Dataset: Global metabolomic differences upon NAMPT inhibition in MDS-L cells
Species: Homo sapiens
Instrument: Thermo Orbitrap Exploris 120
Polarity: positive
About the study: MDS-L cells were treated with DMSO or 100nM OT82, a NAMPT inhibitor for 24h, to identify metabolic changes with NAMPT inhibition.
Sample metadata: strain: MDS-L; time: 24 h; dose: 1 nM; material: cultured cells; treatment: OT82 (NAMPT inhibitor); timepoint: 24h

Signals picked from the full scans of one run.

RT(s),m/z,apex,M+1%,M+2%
37,941.321,5.6e5,-,-
37,634.876,2.1e7,10,3
37,702.864,2.0e7,11,3
37,566.889,2.0e7,8,3
37,770.851,1.6e7,13,4
37,838.839,1.2e7,13,4
37,906.826,7.7e6,16,3
37,668.870,7.2e6,9,-
37,736.858,7.2e6,11,-
37,804.845,5.5e6,13,-
37,203.223,5.1e6,11,-
37,872.832,3.7e6,13,-
37,600.883,3.4e6,9,-
37,744.845,2.6e6,16,-
37,778.838,2.6e6,13,-
37,710.851,2.5e6,19,-
37,940.820,2.4e6,-,-
37,676.857,2.3e6,18,-
37,974.814,2.2e6,-,-
37,771.353,1.8e6,112,-
37,737.359,1.7e6,47,-
37,812.832,1.7e6,-,-
37,846.826,1.7e6,22,-
37,669.372,1.7e6,-,-
37,718.838,1.7e6,18,-
37,703.365,1.6e6,13,-
37,650.851,1.6e6,13,-
37,805.347,1.5e6,-,-
37,880.819,1.5e6,-,-
37,642.863,1.4e6,-,-
37,786.825,1.3e6,17,-
37,635.378,1.3e6,7,-
37,873.334,1.2e6,-,-
37,914.813,1.2e6,19,-
37,839.340,1.1e6,152,-
37,854.813,1.0e6,27,10
37,907.328,9.0e5,135,-
37,948.807,8.0e5,21,-
37,922.800,6.7e5,18,16
37,608.869,6.3e5,-,-
37,745.346,6.2e5,68,-
37,106.951,6.2e5,-,-
37,779.340,5.5e5,63,-
37,847.327,5.4e5,69,-
37,601.384,5.4e5,57,-
37,813.334,5.1e5,-,-
38,226.951,1.1e8,3,1
38,90.977,4.1e7,1,-
38,430.914,3.2e7,7,2
38,362.926,2.9e7,6,2
38,158.964,2.7e7,2,-
38,498.901,2.2e7,8,3
38,294.939,9.7e6,4,-
38,242.925,7.8e6,4,8
38,425.215,3.9e6,24,3
38,446.888,3.0e6,7,5
38,378.900,2.7e6,4,10
38,514.875,2.0e6,9,-
38,582.863,1.7e6,9,5
38,310.913,1.4e6,4,-
38,174.938,9.8e5,-,-
38,146.165,1.4e7,8,-
38,300.905,8.9e6,-,-
38,436.880,7.5e6,-,-
38,322.887,7.1e6,-,-
38,254.899,4.6e6,-,-
38,368.892,4.3e6,-,-
38,232.917,9.0e6,-,-
38,488.873,4.0e6,-,-
38,556.860,3.3e6,-,-
38,494.839,1.9e6,-,-
38,248.891,8.3e5,-,-
38,186.912,5.5e5,-,-
39,352.898,6.0e6,-,-
39,420.885,5.2e6,-,-
39,410.856,4.4e6,-,-
39,312.858,2.3e6,-,-
39,290.876,2.1e6,-,-
39,284.910,1.9e6,-,-
39,244.871,1.7e6,-,-
39,470.812,1.7e6,-,-
39,416.822,1.3e6,-,-
39,234.894,1.1e6,-,-
39,614.300,9.0e5,-,-
39,426.830,6.8e5,-,-
39,292.873,6.7e5,-,-
39,358.843,5.6e5,-,-
39,246.868,5.2e5,-,-
39,216.923,3.3e7,2,33
39,342.869,3.4e6,-,-
39,402.825,3.3e6,-,-
39,232.897,3.1e6,-,-
39,219.083,2.9e6,-,-
39,274.881,2.8e6,-,-
39,332.840,2.8e6,-,-
39,175.119,2.7e6,-,-
39,334.837,2.6e6,-,-
39,344.866,2.1e6,-,-
39,276.878,1.9e6,-,-
39,197.101,1.3e6,-,-
39,148.935,1.2e6,-,-
39,302.829,1.2e6,-,-
39,228.037,1.0e6,-,-
39,408.790,8.7e5,-,-
39,129.139,8.4e5,-,-
39,406.793,8.1e5,-,-
39,304.826,7.7e5,-,-
39,336.834,7.5e5,-,-
39,280.092,6.8e5,-,-
39,348.835,5.1e5,-,-
39,206.894,9.6e6,-,-
39,208.891,6.2e6,-,-
39,264.853,4.3e6,-,-
39,266.850,4.2e6,-,-
39,392.796,3.3e6,-,-
39,390.799,2.7e6,-,-
39,322.811,2.6e6,-,-
39,450.754,2.3e6,-,-
39,326.805,1.7e6,-,-
39,394.793,1.6e6,-,-
39,222.868,1.5e6,-,-
39,452.751,1.4e6,-,-
39,448.757,1.3e6,-,-
39,268.847,1.2e6,-,-
39,158.165,9.5e5,-,-
39,210.888,8.6e5,-,-
39,224.865,8.2e5,-,-
39,466.749,6.6e5,-,-
39,464.752,5.8e5,-,-
39,206.055,5.3e6,6,-
39,382.767,3.8e6,-,-
39,324.808,3.6e6,-,-
39,440.726,2.4e6,-,-
39,384.764,2.4e6,-,-
39,380.770,2.3e6,-,-
39,442.723,2.0e6,-,-
39,498.684,1.6e6,-,-
39,500.681,1.5e6,-,-
39,98.919,1.5e6,-,-
39,438.728,1.2e6,-,-
39,558.640,1.1e6,-,-
39,556.643,1.0e6,-,-
39,444.720,8.7e5,-,-
39,616.599,8.1e5,-,-
39,340.782,7.8e5,-,-
39,502.678,7.7e5,-,-
39,398.741,7.5e5,-,-
39,496.687,7.4e5,-,-
39,386.761,7.3e5,-,-
39,456.700,7.3e5,-,-
39,560.637,6.3e5,-,-
39,618.596,5.9e5,-,-
39,400.738,5.8e5,-,-
39,338.785,5.7e5,-,-
39,614.602,5.2e5,-,-
40,80.948,3.2e7,-,-
40,82.945,1.2e7,-,-
40,96.922,4.8e6,-,-
40,198.862,4.5e6,-,-
40,138.907,4.0e6,-,-
40,200.859,1.6e6,-,-
40,270.798,1.2e6,-,-
40,436.688,8.9e5,-,-
40,332.751,8.2e5,-,-
40,688.555,6.2e5,-,-
40,112.896,5.2e5,-,-
40,256.821,1.1e7,-,-
40,254.824,8.6e6,-,-
40,222.889,7.0e6,-,-
40,314.779,6.6e6,-,-
40,372.738,5.5e6,-,-
40,258.818,5.4e6,-,-
40,280.847,5.1e6,-,-
40,430.697,4.7e6,-,-
40,196.865,4.6e6,-,-
40,432.694,4.5e6,-,-
40,374.735,4.5e6,-,-
40,316.777,4.1e6,-,-
40,312.782,4.0e6,-,-
40,282.844,3.3e6,-,-
40,490.653,3.2e6,-,-
40,338.806,3.1e6,-,-
40,370.741,2.9e6,-,-
40,488.656,2.9e6,-,-
40,340.803,2.8e6,-,-
40,398.762,2.8e6,-,-
40,456.720,2.7e6,-,-
40,140.904,2.5e6,-,-
40,434.691,2.2e6,-,-
40,428.700,2.0e6,-,-
40,548.611,2.0e6,-,-
40,492.650,2.0e6,-,-
40,396.765,1.9e6,-,-
40,376.732,1.8e6,-,-
40,454.723,1.7e6,-,-
40,606.570,1.6e6,-,-
40,514.679,1.6e6,-,-
40,272.795,1.6e6,-,-
40,546.614,1.6e6,-,-
40,458.717,1.6e6,-,-
40,388.712,1.5e6,-,-
40,550.608,1.5e6,-,-
40,400.759,1.5e6,-,-
40,608.567,1.4e6,-,-
40,318.774,1.4e6,-,-
40,258.865,1.4e6,-,-
40,448.668,1.3e6,-,-
40,572.638,1.3e6,-,-
40,516.676,1.3e6,-,-
40,446.671,1.2e6,-,-
40,390.709,1.2e6,-,-
40,574.635,1.2e6,-,-
40,238.863,1.2e6,-,-
40,330.753,1.1e6,-,-
40,260.815,1.1e6,-,-
40,604.573,1.0e6,-,-
40,486.658,1.0e6,-,-
40,296.821,1.0e6,-,-
40,782.443,9.6e5,-,-
40,342.800,9.4e5,-,-
40,506.627,9.3e5,-,-
40,147.076,9.2e5,-,-
40,664.528,9.1e5,-,-
40,666.526,8.9e5,-,-
40,632.593,8.6e5,-,-
40,494.647,8.5e5,-,-
40,610.564,8.5e5,-,-
40,504.630,8.5e5,-,-
40,512.682,8.5e5,-,-
40,630.596,8.5e5,-,-
40,386.715,8.3e5,-,-
40,472.694,8.0e5,-,-
40,780.446,8.0e5,-,-
40,784.440,7.5e5,-,-
40,298.818,7.3e5,-,-
40,354.780,7.2e5,-,-
40,690.552,7.2e5,-,-
40,508.624,7.1e5,-,-
40,564.585,7.1e5,-,-
40,356.777,7.0e5,-,-
40,274.792,7.0e5,-,-
40,414.736,6.9e5,-,-
40,450.665,6.8e5,-,-
40,576.632,6.8e5,-,-
40,328.756,6.7e5,-,-
40,434.738,6.6e5,-,-
40,552.605,6.5e5,-,-
40,622.544,6.5e5,-,-
40,392.706,6.3e5,-,-
40,412.739,6.1e5,-,-
40,570.641,6.0e5,-,-
40,376.780,6.0e5,-,-
40,662.531,5.9e5,-,-
40,444.674,5.9e5,-,-
40,518.673,5.9e5,-,-
40,624.541,5.8e5,-,-
40,562.588,5.8e5,-,-
40,530.653,5.8e5,-,-
40,692.549,5.7e5,-,-
40,722.487,5.5e5,-,-
40,284.841,5.4e5,-,-
40,634.590,5.4e5,-,-
40,724.484,5.3e5,-,-
40,668.523,5.2e5,-,-
40,620.547,5.2e5,-,-
40,544.617,5.2e5,-,-
40,474.691,5.2e5,-,-
40,104.107,6.0e7,6,-
40,184.073,1.0e7,7,-
40,148.060,2.3e6,-,-
40,260.862,8.5e5,-,-
40,214.006,7.4e5,-,-
40,265.112,7.4e5,-,-
40,271.965,6.0e5,-,-
40,365.106,1.4e7,14,2
40,162.112,4.0e6,-,-
40,423.064,2.9e6,13,29
40,203.053,2.0e6,-,-
40,481.023,8.7e5,-,-
40,538.982,7.9e5,-,-
40,192.024,7.2e5,-,-
40,540.979,6.9e5,-,-
40,483.020,5.9e5,-,-
41,116.071,1.9e7,5,-
41,132.077,9.2e6,-,-
41,74.060,3.0e6,-,-
41,146.118,9.6e5,-,-
41,485.065,9.0e5,-,-
41,114.066,6.2e5,-,-
41,308.091,1.1e7,11,4
41,204.123,7.9e6,-,-
41,330.073,5.6e6,10,-
41,118.086,4.3e6,5,5
41,352.055,3.2e6,9,-
41,139.050,3.0e6,-,-
41,170.081,2.3e6,-,-
41,307.083,2.1e6,-,-
41,374.037,2.0e6,-,-
41,182.081,1.9e6,-,-
41,218.139,1.6e6,-,-
41,192.159,1.6e6,-,-
41,202.180,1.2e6,-,-
41,277.176,1.2e6,-,-
41,348.070,1.1e6,-,-
41,194.118,1.0e6,-,-
41,241.155,9.9e5,-,-
41,263.160,8.1e5,-,-
41,198.087,7.5e5,-,-
41,178.993,6.9e5,-,-
41,445.636,6.7e5,61,-
41,493.996,6.7e5,-,-
41,431.996,5.9e5,-,-
41,613.160,5.5e5,-,-
41,164.930,2.3e7,-,-
41,132.102,1.5e7,6,-
41,173.078,5.1e6,6,-
41,86.097,2.7e6,-,-
41,130.050,2.6e6,-,-
41,224.886,2.3e6,-,-
41,166.086,1.9e6,-,-
41,130.159,1.4e6,-,-
41,102.128,1.2e6,-,-
41,150.058,1.2e6,-,-
41,232.154,1.2e6,-,-
41,148.043,8.1e5,-,-
41,158.922,8.0e5,-,-
41,198.037,7.3e5,-,-
41,220.019,6.6e5,-,-
41,129.052,6.4e5,-,-
41,123.055,6.3e5,-,-
41,167.079,6.1e5,-,-
41,231.084,5.7e5,-,-
41,242.100,5.5e5,-,-
41,472.014,5.3e5,-,-
41,231.972,5.3e5,-,-
42,142.948,1.2e7,-,-
42,262.907,6.2e6,-,-
42,217.105,4.0e6,8,-
42,180.904,2.6e6,-,-
42,342.848,2.5e6,-,-
42,261.131,2.4e6,10,-
42,79.021,1.6e6,-,-
42,400.806,1.1e6,-,-
42,203.008,7.7e5,-,-
42,305.157,7.6e5,-,-
42,402.803,7.5e5,-,-
42,220.118,7.0e5,-,-
42,460.762,6.0e5,-,-
42,458.765,5.8e5,-,-
42,462.807,5.5e5,-,-
42,98.984,2.3e7,-,-
42,284.889,2.4e6,-,-
42,320.866,1.9e6,-,-
42,382.866,1.5e6,-,-
42,404.848,1.0e6,-,-
42,278.881,6.0e5,-,-
42,344.845,8.7e5,-,-
42,100.076,6.8e5,-,-
42,322.863,5.9e5,-,-
48,308.091,3.4e6,10,5
48,330.073,1.1e6,9,4
48,79.021,1.2e6,-,-
48,148.043,6.9e5,5,4
48,139.050,6.5e5,-,-
49,182.081,5.8e5,9,-
49,130.050,8.7e5,5,-
50,172.956,7.0e5,5,35
53,308.091,1.9e6,10,4
53,307.083,9.0e5,-,-
54,130.050,9.1e5,5,-
55,182.081,7.3e5,9,-
59,172.977,2.9e6,4,1
59,132.102,6.7e6,-,-
59,86.097,1.2e6,4,-
63,100.011,1.0e6,-,-
68,113.964,1.0e6,-,-
68,81.521,8.8e5,-,-
76,82.537,8.4e5,-,-
77,119.086,6.8e5,-,-
81,141.959,8.9e5,-,-
81,79.018,6.7e5,-,-
84,90.526,2.2e6,-,-
84,182.985,8.6e5,-,-
84,145.050,6.4e5,-,-
86,166.086,1.6e6,10,-
86,176.972,8.4e5,-,-
86,148.977,5.3e5,-,-
87,171.993,6.7e5,-,-
87,158.961,3.9e6,-,-
102,186.956,1.2e6,-,-
103,220.118,6.1e5,9,-
104,709.935,1.4e6,-,-
104,710.078,1.2e6,-,-
104,828.090,1.0e6,-,-
104,709.792,8.6e5,-,-
104,710.222,7.8e5,-,-
104,712.220,7.8e5,-,-
104,827.923,6.9e5,93,-
104,712.363,6.1e5,-,-
104,830.756,5.4e5,-,-
